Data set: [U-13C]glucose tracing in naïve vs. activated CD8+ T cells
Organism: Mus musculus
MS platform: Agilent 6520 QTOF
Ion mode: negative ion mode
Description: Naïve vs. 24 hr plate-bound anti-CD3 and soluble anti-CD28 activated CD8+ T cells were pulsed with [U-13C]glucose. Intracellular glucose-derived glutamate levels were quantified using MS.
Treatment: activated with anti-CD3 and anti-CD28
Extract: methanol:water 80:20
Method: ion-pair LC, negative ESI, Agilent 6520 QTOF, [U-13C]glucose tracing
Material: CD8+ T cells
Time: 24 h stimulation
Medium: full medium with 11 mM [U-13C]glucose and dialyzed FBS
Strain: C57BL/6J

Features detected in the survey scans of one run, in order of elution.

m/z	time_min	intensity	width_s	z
421.016	2.07	1.2e3	8	-
92.033	2.08	4.4e3	3	-
199.008	2.08	3.2e3	2	-
103.005	2.08	1.4e3	3	-
319.134	2.08	1.4e3	3	-
399.017	2.08	1.2e3	11	-
185.027	2.08	3.9e3	3	-
208.046	2.08	3.7e3	1	-
161.046	2.08	2.5e3	7	-
210.052	2.08	1.7e3	1	-
72.016	2.08	1.5e3	1	-
211.054	2.08	1.4e3	1	-
223.016	2.08	1.3e3	9	-
73.020	2.09	2.7e3	1	-
181.013	2.09	2.5e3	1	-
231.014	2.09	2.5e3	1	-
233.023	2.09	2.0e3	1	-
437.222	2.09	1.5e3	2	-
88.039	2.09	1.4e3	5	-
255.081	2.09	1.2e3	2	-
90.018	2.09	3.7e3	2	-
397.009	2.10	1.3e3	19	-
189.041	2.10	2.5e3	2	-
239.060	2.11	2.4e3	4	-
339.204	2.11	1.6e3	5	-
153.982	2.11	1.4e3	3	-
325.188	2.12	4.8e3	3	1
393.007	2.12	1.2e3	3	-
114.996	2.12	2.4e3	2	-
182.991	2.13	1.3e3	5	-
405.012	2.14	1.2e3	5	-
177.023	2.15	1.5e3	2	-
259.004	2.16	1.8e3	7	-
223.022	2.16	1.4e3	3	-
369.018	2.16	1.3e3	2	-
131.034	2.17	1.6e3	6	-
194.998	2.17	1.4e3	8	-
265.000	2.17	1.3e3	7	-
248.981	2.17	1.8e3	4	-
153.000	2.17	1.5e3	3	-
297.156	2.18	1.6e3	5	-
305.018	2.18	1.4e3	1	-
171.013	2.18	1.2e3	2	-
319.006	2.19	1.2e3	2	-
114.992	2.20	3.2e3	19	-
248.976	2.21	2.7e3	3	-
437.021	2.23	1.3e3	2	-
413.016	2.23	1.3e3	7	-
343.005	2.23	1.8e3	4	-
259.003	2.23	1.5e3	2	-
325.007	2.23	1.3e3	6	-
469.023	2.24	1.4e3	10	-
248.973	2.25	3.1e3	1	-
393.009	2.25	1.7e3	15	-
321.010	2.25	1.4e3	6	-
375.011	2.25	1.6e3	11	-
301.004	2.25	1.3e3	4	-
339.009	2.26	1.5e3	6	-
417.018	2.26	1.3e3	19	-
387.018	2.26	1.2e3	11	-
194.994	2.26	1.3e3	1	-
248.977	2.27	3.2e3	1	-
435.016	2.27	1.3e3	4	-
149.030	2.27	1.2e3	9	-
383.017	2.27	1.2e3	8	-
287.009	2.28	1.3e3	3	-
423.011	2.29	1.4e3	12	-
457.011	2.29	1.2e3	2	-
351.009	2.29	1.5e3	12	-
218.992	2.29	1.3e3	8	-
301.008	2.30	1.4e3	10	-
231.001	2.30	1.2e3	4	-
343.004	2.31	1.7e3	2	-
457.017	2.31	1.3e3	10	-
369.011	2.31	1.2e3	8	-
405.016	2.31	1.6e3	23	-
339.006	2.31	1.4e3	5	-
325.001	2.31	1.3e3	2	-
309.003	2.31	2.1e3	6	-
333.012	2.31	1.3e3	20	-
433.016	2.31	1.3e3	2	-
363.010	2.31	1.2e3	14	-
359.009	2.31	1.2e3	3	-
280.999	2.32	1.5e3	9	-
407.009	2.32	1.4e3	11	-
413.011	2.33	1.2e3	4	-
277.002	2.33	1.7e3	10	-
319.010	2.33	1.6e3	8	-
337.013	2.33	1.5e3	5	-
379.004	2.33	1.4e3	17	-
437.018	2.33	1.6e3	23	-
439.014	2.33	1.3e3	6	-
114.993	2.34	1.9e3	4	-
307.003	2.34	1.6e3	5	-
345.005	2.34	1.4e3	3	-
411.010	2.34	1.2e3	16	-
289.008	2.35	1.3e3	8	-
333.008	2.35	1.3e3	2	-
328.998	2.35	1.2e3	4	-
433.021	2.35	1.3e3	2	-
387.018	2.36	1.6e3	7	-
401.018	2.36	1.5e3	7	-
455.010	2.36	1.3e3	2	-
399.020	2.36	1.3e3	3	-
383.014	2.36	1.2e3	3	-
299.004	2.37	1.3e3	10	-
209.006	2.38	2.0e3	20	-
379.000	2.38	1.7e3	4	-
457.013	2.38	1.3e3	4	-
197.964	2.38	1.3e3	22	-
385.008	2.38	1.2e3	8	-
355.012	2.38	2.0e3	3	-
295.000	2.38	1.4e3	7	-
441.009	2.38	1.2e3	4	-
333.010	2.39	1.3e3	5	-
301.004	2.39	1.4e3	2	-
130.993	2.39	1.3e3	5	-
313.004	2.39	1.2e3	1	-
393.007	2.40	1.7e3	14	-
469.024	2.40	1.3e3	5	-
307.007	2.40	1.3e3	2	-
230.999	2.40	1.2e3	6	-
359.005	2.40	1.7e3	25	-
433.022	2.40	1.3e3	1	-
248.979	2.41	3.3e3	2	-
278.992	2.41	1.3e3	3	-
325.007	2.41	1.4e3	1	-
489.015	2.41	1.3e3	18	-
377.007	2.41	1.3e3	14	-
303.009	2.41	1.2e3	1	-
307.003	2.41	1.2e3	1	-
244.996	2.42	2.0e3	7	-
347.011	2.42	1.3e3	3	-
407.007	2.42	1.2e3	2	-
146.968	2.42	1.2e3	9	-
395.012	2.42	1.2e3	5	-
379.004	2.42	1.5e3	3	-
305.013	2.43	1.7e3	16	-
337.017	2.43	1.6e3	6	-
317.004	2.43	1.3e3	5	-
449.019	2.43	1.3e3	10	-
421.015	2.44	1.3e3	16	-
415.020	2.44	1.3e3	2	-
471.015	2.44	1.2e3	6	-
287.003	2.44	1.4e3	9	-
417.016	2.44	1.3e3	7	-
294.998	2.44	1.4e3	5	-
349.005	2.44	1.4e3	5	-
467.015	2.44	1.2e3	2	-
132.057	2.45	1.6e3	10	-
473.010	2.45	1.4e3	5	-
403.014	2.45	1.2e3	20	-
285.002	2.45	1.2e3	7	-
351.009	2.45	1.5e3	12	-
265.001	2.45	1.5e3	3	-
387.014	2.45	1.4e3	9	-
353.008	2.45	1.3e3	9	-
331.004	2.45	1.2e3	1	-
389.009	2.45	1.2e3	4	-
150.998	2.45	1.2e3	19	-
413.008	2.45	1.2e3	2	-
291.009	2.46	2.3e3	18	-
244.995	2.46	2.2e3	1	-
355.011	2.46	2.0e3	2	-
455.016	2.46	1.5e3	4	-
401.014	2.46	1.4e3	7	-
409.010	2.46	1.2e3	18	-
419.018	2.46	1.6e3	48	-
457.011	2.46	1.4e3	7	-
325.007	2.46	1.3e3	3	-
319.006	2.47	1.7e3	8	-
369.011	2.47	1.6e3	16	-
327.005	2.47	1.5e3	2	-
397.016	2.47	1.3e3	3	-
451.018	2.47	1.3e3	8	-
313.010	2.47	1.2e3	4	-
363.009	2.47	1.2e3	14	-
361.003	2.48	2.1e3	38	-
337.011	2.48	1.7e3	5	1
455.011	2.48	1.6e3	3	-
469.019	2.48	1.4e3	20	-
381.010	2.48	1.4e3	6	-
367.011	2.48	1.3e3	11	-
223.013	2.48	1.2e3	9	-
305.015	2.48	1.5e3	6	-
287.008	2.48	1.5e3	2	-
283.006	2.48	1.3e3	6	-
248.977	2.49	4.1e3	7	-
423.010	2.49	1.7e3	21	-
218.992	2.49	1.4e3	2	-
278.995	2.49	1.4e3	13	-
285.007	2.49	1.5e3	6	-
331.003	2.49	1.5e3	23	-
345.005	2.49	1.4e3	7	-
251.003	2.50	1.4e3	19	-
387.018	2.50	1.3e3	3	-
146.019	2.51	1.3e3	9	-
315.005	2.51	1.3e3	3	-
421.019	2.51	1.2e3	3	1
280.998	2.51	1.7e3	4	-
319.002	2.51	1.7e3	3	-
401.012	2.51	1.5e3	5	-
353.006	2.51	1.3e3	2	-
317.006	2.51	1.2e3	3	-
339.004	2.51	1.7e3	3	-
244.997	2.52	2.2e3	4	-
351.006	2.52	1.5e3	4	-
415.013	2.52	1.2e3	2	-
257.000	2.52	1.5e3	15	-
383.016	2.52	1.4e3	6	-
371.010	2.53	1.3e3	13	-
467.014	2.53	1.3e3	10	-
413.014	2.53	1.2e3	10	-
252.996	2.53	1.2e3	5	-
339.008	2.53	2.0e3	10	-
395.005	2.53	1.4e3	9	-
421.014	2.53	1.4e3	27	-
247.000	2.53	1.4e3	6	-
399.014	2.53	1.4e3	21	-
225.000	2.53	1.2e3	9	-
274.998	2.54	1.2e3	6	-
411.008	2.55	1.2e3	13	-
383.013	2.55	1.3e3	8	-
427.011	2.55	1.2e3	6	-
405.014	2.55	1.8e3	11	-
257.002	2.55	1.4e3	3	-
275.001	2.55	1.3e3	3	-
441.010	2.55	1.3e3	8	-
333.010	2.56	1.5e3	7	-
230.997	2.56	1.3e3	7	-
409.006	2.56	1.3e3	10	-
315.009	2.56	1.2e3	2	-
355.014	2.57	2.1e3	36	-
287.002	2.57	1.9e3	4	-
327.003	2.57	1.5e3	22	-
307.002	2.57	1.5e3	3	-
439.014	2.57	1.4e3	19	-
385.010	2.57	1.4e3	19	-
264.997	2.58	1.8e3	18	-
256.997	2.58	1.4e3	1	-
303.008	2.58	1.2e3	3	-
273.015	2.58	1.7e3	2	-
325.004	2.58	1.6e3	5	-
367.007	2.58	1.4e3	5	-
333.005	2.58	1.4e3	2	-
357.006	2.59	1.9e3	26	-
321.009	2.59	1.6e3	29	-
299.006	2.59	1.4e3	4	-
431.006	2.59	1.3e3	5	-
115.000	2.59	4.1e3	11	-
305.011	2.59	1.4e3	2	-
337.011	2.59	1.5e3	8	-
359.004	2.60	1.7e3	11	-
435.015	2.60	1.4e3	6	-
247.001	2.60	1.6e3	8	-
457.016	2.61	1.4e3	21	-
349.006	2.61	1.2e3	5	-
191.008	2.61	1.2e3	10	-
180.989	2.61	1.9e3	4	-
268.999	2.61	1.8e3	20	-
301.004	2.61	1.7e3	14	-
315.007	2.61	1.3e3	2	-
387.015	2.61	1.3e3	2	-
329.002	2.62	1.4e3	18	-
401.014	2.62	1.5e3	3	-
305.007	2.62	1.5e3	1	-
327.005	2.62	1.3e3	3	-
294.994	2.63	1.7e3	2	-
395.007	2.63	1.5e3	11	-
389.009	2.63	1.4e3	28	-
303.003	2.63	1.2e3	2	-
431.012	2.64	1.3e3	38	-
278.992	2.64	1.5e3	5	-
323.010	2.64	2.1e3	61	-
455.013	2.64	1.5e3	10	-
371.010	2.64	1.2e3	4	-
347.003	2.64	1.2e3	6	-
309.003	2.65	2.2e3	26	-
405.014	2.65	1.8e3	17	-
236.995	2.65	1.3e3	5	-
333.009	2.65	1.6e3	13	-
230.996	2.65	1.6e3	14	-
353.007	2.65	1.3e3	8	-
228.998	2.65	1.2e3	29	-
129.019	2.65	1.2e3	7	-
291.006	2.66	2.3e3	3	-
150.999	2.66	1.5e3	26	-
251.003	2.66	1.5e3	10	-
291.011	2.66	2.1e3	2	-
375.007	2.66	1.8e3	22	-
307.006	2.66	1.6e3	3	-
257.001	2.66	1.5e3	8	-
273.015	2.66	1.5e3	3	-
349.009	2.66	1.3e3	5	-
411.004	2.66	1.2e3	2	-
225.000	2.66	1.2e3	3	-
259.004	2.66	2.9e3	26	-
276.998	2.66	2.6e3	13	-
391.005	2.66	2.0e3	55	-
327.000	2.66	1.9e3	6	-
134.894	2.66	1.6e3	37	-
423.013	2.66	1.5e3	7	-
311.003	2.66	1.2e3	12	-
241.008	2.67	2.4e3	28	-
180.990	2.67	2.1e3	22	-
273.012	2.67	1.6e3	14	-
299.002	2.67	1.5e3	3	-
313.007	2.67	1.4e3	10	-
413.011	2.67	1.3e3	19	-
252.999	2.67	1.3e3	3	-
441.007	2.67	1.3e3	6	-
244.994	2.68	3.1e3	28	-
218.993	2.68	1.9e3	10	-
319.006	2.68	1.7e3	5	-
451.017	2.68	1.5e3	20	-
263.001	2.68	1.3e3	12	-
445.011	2.68	1.2e3	9	-
373.010	2.68	2.4e3	32	-
285.003	2.68	1.5e3	8	-
303.007	2.68	1.2e3	5	-
369.009	2.68	1.4e3	4	-
467.019	2.68	1.3e3	5	-
363.011	2.68	1.2e3	7	-
491.013	2.68	1.2e3	4	-
411.012	2.68	1.2e3	3	-
130.993	2.69	2.8e3	40	-
307.005	2.69	1.7e3	19	-
473.013	2.69	1.4e3	35	-
415.015	2.69	1.2e3	12	-
294.998	2.69	1.9e3	13	-
375.009	2.69	1.6e3	3	-
305.009	2.69	1.4e3	14	-
409.010	2.69	1.3e3	7	-
299.007	2.69	1.2e3	12	-
335.000	2.70	1.4e3	2	-
531.009	2.70	1.2e3	3	-
355.014	2.70	2.0e3	3	-
423.010	2.70	1.7e3	26	-
325.005	2.70	1.6e3	10	-
301.009	2.70	1.6e3	7	-
351.004	2.70	1.7e3	3	1
225.001	2.70	1.2e3	6	-
129.019	2.71	1.3e3	5	-
383.013	2.71	1.3e3	3	-
431.007	2.71	1.4e3	3	-
263.000	2.71	1.3e3	2	-
359.006	2.72	1.7e3	9	-
247.000	2.72	1.3e3	6	-
317.005	2.72	1.2e3	4	-
381.006	2.72	1.5e3	17	-
278.993	2.72	1.4e3	7	-
329.001	2.73	1.4e3	17	-
283.004	2.73	1.3e3	10	-
253.001	2.73	1.2e3	3	-
313.006	2.73	1.2e3	7	-
441.010	2.73	1.2e3	4	-
337.012	2.74	1.6e3	7	-
433.020	2.74	1.4e3	3	-
369.005	2.74	1.3e3	2	-
519.022	2.74	1.2e3	13	-
121.031	2.74	1.4e3	10	-
411.007	2.74	1.2e3	3	-
487.018	2.74	1.5e3	25	-
317.005	2.75	1.2e3	3	-
265.000	2.75	1.5e3	1	-
385.011	2.75	1.3e3	3	-
129.018	2.75	1.2e3	10	-
120.030	2.76	2.2e3	12	-
269.000	2.76	1.7e3	2	-
417.013	2.76	1.6e3	33	-
363.013	2.76	1.2e3	4	-
395.010	2.76	1.2e3	5	-
277.000	2.76	2.1e3	3	-
274.999	2.76	1.6e3	17	-
327.002	2.76	1.6e3	2	-
401.013	2.77	1.5e3	18	-
435.012	2.77	1.4e3	11	-
441.009	2.77	1.4e3	30	-
397.012	2.77	1.2e3	3	-
355.013	2.78	2.0e3	17	-
369.006	2.78	1.5e3	4	-
377.007	2.78	1.4e3	15	-
247.004	2.78	1.2e3	2	-
307.009	2.78	1.2e3	1	-
351.009	2.79	1.4e3	6	-
385.011	2.79	1.3e3	4	-
225.001	2.79	1.2e3	3	-
367.007	2.79	1.2e3	4	-
315.008	2.79	1.2e3	2	-
285.005	2.80	1.3e3	9	-
234.997	2.80	1.2e3	15	-
280.997	2.80	2.2e3	9	-
357.009	2.80	1.7e3	2	-
168.996	2.80	1.5e3	7	-
299.002	2.80	1.3e3	3	-
335.004	2.81	1.6e3	9	-
349.005	2.81	1.5e3	7	-
294.996	2.81	1.5e3	1	-
321.009	2.81	1.4e3	4	-
435.014	2.81	1.2e3	4	-
